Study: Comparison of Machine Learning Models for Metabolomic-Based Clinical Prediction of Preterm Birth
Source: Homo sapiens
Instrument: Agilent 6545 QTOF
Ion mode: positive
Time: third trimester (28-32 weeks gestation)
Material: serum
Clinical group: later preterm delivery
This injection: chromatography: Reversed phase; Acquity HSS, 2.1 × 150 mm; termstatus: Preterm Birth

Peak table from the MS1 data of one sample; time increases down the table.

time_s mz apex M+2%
111 168.123 1.1e3 -
111 141.049 7.4e2 -
111 204.142 9.4e2 -
112 95.026 3.0e3 -
112 103.086 1.2e3 -
112 189.052 1.1e3 -
112 88.932 6.5e2 -
112 89.060 6.1e2 -
113 125.068 1.2e3 -
113 141.958 4.3e3 -
114 143.068 4.2e3 -
114 259.078 7.0e2 -
114 157.047 1.4e3 -
114 275.109 1.1e3 -
114 217.098 1.0e3 -
115 293.147 1.5e3 -
115 187.057 1.1e3 -
116 116.016 7.3e2 -
116 171.020 1.7e3 -
116 196.094 1.6e3 -
116 210.074 1.2e3 -
116 269.113 9.2e2 -
117 100.076 1.1e3 -
117 223.105 1.5e3 -
117 147.003 2.1e3 -
117 277.059 1.2e3 -
117 231.017 1.0e3 -
117 90.091 8.9e2 -
118 269.185 8.6e2 -
118 217.038 1.1e3 -
118 105.935 6.6e2 -
118 138.053 6.0e2 -
118 93.010 6.0e2 -
118 242.011 5.9e2 -
118 151.036 5.7e2 -
119 139.033 3.8e3 -
119 231.084 2.8e3 -
119 166.039 1.3e3 -
119 181.058 9.5e2 -
119 114.025 5.7e2 -
119 189.013 3.8e3 -
119 359.067 9.8e2 -
119 162.057 6.1e2 -
119 113.523 3.5e3 -
120 182.079 7.7e2 -
120 273.094 7.4e2 -
120 145.034 6.8e2 -
120 184.094 6.7e2 -
120 204.123 2.1e3 -
120 234.133 2.0e3 -
120 246.206 6.2e2 -
121 247.072 2.4e3 -
121 183.063 9.3e2 -
121 440.173 6.6e2 -
122 217.154 1.8e3 -
122 253.118 1.5e3 -
122 228.574 1.2e3 -
123 246.133 9.0e2 -
123 195.063 7.5e2 -
124 239.077 9.0e2 -
125 88.075 9.6e2 -
125 239.175 5.8e2 -
125 181.133 7.3e2 -
126 144.048 1.6e3 -
126 262.128 8.1e2 -
127 199.058 4.0e3 -
127 189.043 1.6e3 -
127 122.096 8.2e2 -
128 127.073 1.1e3 -
128 272.135 7.4e2 -
128 97.969 6.9e2 -
129 156.063 9.3e2 -
129 156.027 1.4e3 -
130 187.094 2.6e3 -
130 215.089 1.2e3 -
131 242.100 5.9e2 -
131 163.034 5.6e2 -
131 191.079 2.4e3 -
132 164.920 6.8e2 -
132 101.060 1.0e3 -
132 227.052 6.7e2 -
132 124.076 6.6e2 -
132 186.074 5.9e2 -
133 162.021 5.6e2 -
133 247.049 1.7e3 -
133 124.028 1.9e3 -
133 98.518 1.6e3 -
134 155.001 2.3e3 -
134 212.000 5.6e2 -
134 99.044 1.7e3 -
134 240.084 7.7e2 -
134 88.510 6.3e2 -
135 139.036 2.0e3 -
135 320.095 7.8e2 -
135 157.047 1.6e3 -
135 267.133 1.4e3 -
136 193.045 7.6e2 -
136 113.060 7.3e2 -
136 204.123 9.2e2 -
137 213.073 3.3e3 -
137 203.089 7.0e2 -
137 168.065 6.8e2 -
137 228.066 5.7e2 -
138 216.196 5.4e2 -
139 247.129 9.5e2 -
139 155.068 7.8e2 -
139 237.111 6.1e2 -
140 152.069 1.5e3 -
141 182.985 1.2e3 -
142 156.063 2.3e3 -
142 149.020 5.4e2 -
142 228.969 6.5e2 -
143 104.008 8.1e2 -
143 164.032 7.4e2 -
145 229.104 6.0e2 -
145 70.012 7.7e2 -
146 489.229 8.5e2 -
146 157.096 3.5e3 -
146 111.091 2.0e3 -
146 130.086 3.9e3 -
146 182.079 5.4e2 -
147 201.073 9.2e2 -
147 163.034 3.8e3 -
147 234.133 3.7e3 -
147 136.075 9.2e2 -
147 141.052 7.4e2 -
147 217.098 6.0e2 -
148 209.092 3.2e3 -
148 203.023 5.4e2 -
148 202.144 2.2e3 -
148 216.123 8.3e2 -
148 136.526 5.4e2 -
149 305.085 5.8e2 -
149 215.053 2.5e3 -
150 168.063 7.7e2 -
150 275.109 7.2e2 -
150 227.186 7.8e2 -
150 188.097 7.0e2 -
151 247.105 7.8e2 -
151 172.096 9.7e2 -
151 260.149 7.7e2 -
151 226.104 5.4e2 -
152 91.054 2.2e3 -
152 243.083 1.6e3 -
152 283.165 9.5e2 -
153 210.050 2.9e3 -
153 250.038 8.4e2 -
153 149.059 3.9e3 -
153 93.070 1.2e3 -
153 102.046 9.5e2 -
153 239.089 7.5e2 -
153 118.065 7.4e2 -
153 280.091 7.1e2 -
153 188.068 3.4e3 -
153 77.039 2.0e3 -
154 105.070 1.1e3 -
154 282.120 1.0e3 -
154 119.072 6.9e2 -
154 225.123 2.3e3 -
154 471.230 8.7e2 -
155 328.138 1.3e3 -
155 296.080 6.4e2 -
156 98.060 6.3e2 -
156 205.015 6.0e2 -
156 118.046 2.1e3 -
156 87.081 1.7e3 -
156 124.064 8.2e2 -
156 175.107 7.9e2 -
157 265.154 6.7e2 -
157 113.049 6.3e2 -
157 113.059 6.7e2 -
158 229.068 1.1e3 -
158 92.536 2.4e3 -
158 123.061 1.5e3 -
158 167.068 5.4e2 -
159 184.028 7.1e2 -
159 193.045 6.7e2 -
159 199.058 2.5e3 -
159 224.089 7.9e2 -
159 310.127 5.9e2 -
160 227.089 3.3e3 -
160 187.057 9.7e2 -
160 90.028 6.4e2 -
161 191.068 1.3e3 -
161 173.080 9.2e2 -
162 237.107 6.1e2 -
162 285.178 1.6e3 -
162 158.118 1.4e3 -
162 215.125 7.1e2 -
163 90.091 2.1e3 -
163 114.092 1.2e3 -
163 204.123 1.0e3 -
163 261.059 5.6e2 -
163 125.071 2.7e3 -
165 158.002 1.1e3 -
165 187.094 9.3e2 -
165 169.084 1.2e3 -
166 217.104 7.2e2 -
166 190.143 5.7e2 -
166 180.102 7.9e2 -
